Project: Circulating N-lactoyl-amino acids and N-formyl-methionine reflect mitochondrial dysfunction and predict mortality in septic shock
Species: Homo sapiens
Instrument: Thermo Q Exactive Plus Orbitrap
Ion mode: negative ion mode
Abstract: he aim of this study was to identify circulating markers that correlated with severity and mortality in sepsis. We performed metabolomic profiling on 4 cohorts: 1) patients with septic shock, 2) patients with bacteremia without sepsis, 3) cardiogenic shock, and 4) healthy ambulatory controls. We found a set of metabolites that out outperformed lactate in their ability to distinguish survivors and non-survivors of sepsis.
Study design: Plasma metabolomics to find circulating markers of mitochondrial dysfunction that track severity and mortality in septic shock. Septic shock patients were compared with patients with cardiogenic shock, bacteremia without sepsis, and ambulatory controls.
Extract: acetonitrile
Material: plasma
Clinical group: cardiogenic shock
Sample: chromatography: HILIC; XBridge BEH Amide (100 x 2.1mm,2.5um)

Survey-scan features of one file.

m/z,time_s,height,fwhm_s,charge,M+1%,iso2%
201.150,96,4.2e5,5,-,-,-
357.174,96,3.4e5,5,-,-,-
155.108,96,2.8e5,7,-,-,-
194.046,96,2.6e5,5,-,-,-
199.098,96,2.3e5,3,-,-,-
281.619,96,2.3e5,5,-,-,-
287.223,96,2.2e5,7,-,-,-
128.035,96,2.1e5,15,-,-,-
299.150,96,2.1e5,8,-,-,-
431.317,96,1.9e5,5,-,-,-
271.120,96,1.9e5,3,-,-,-
313.238,96,1.7e5,3,-,-,-
410.083,96,1.4e5,5,-,-,-
120.046,96,1.3e5,6,-,-,-
181.087,96,1.2e5,8,-,-,-
243.124,96,1.1e5,3,-,-,-
255.114,96,9.4e4,10,-,-,-
201.982,96,8.5e4,7,-,-,-
208.976,98,6.8e5,8,-,-,-
759.566,98,6.1e5,6,1,44,-
248.023,98,6.0e5,11,-,-,-
108.046,98,5.4e5,8,-,-,-
360.103,98,5.3e5,6,1,19,-
761.581,98,5.2e5,7,-,-,-
85.005,98,5.0e5,15,-,-,-
183.103,98,4.6e5,7,-,-,-
249.008,98,4.0e5,7,-,-,-
209.118,98,3.3e5,6,-,-,-
129.048,98,2.3e5,9,-,-,-
199.134,98,1.9e5,5,-,-,-
188.986,98,1.8e5,12,-,-,-
211.065,98,1.8e5,6,-,-,-
136.892,98,1.7e5,6,-,-,-
149.024,98,1.6e5,6,-,-,-
329.234,98,1.3e5,5,-,-,-
744.567,98,1.1e5,5,-,-,-
299.056,98,6.9e4,5,-,-,-
85.030,99,2.6e5,15,-,-,-
423.239,99,2.4e5,6,-,-,-
125.036,99,2.0e5,16,-,-,-
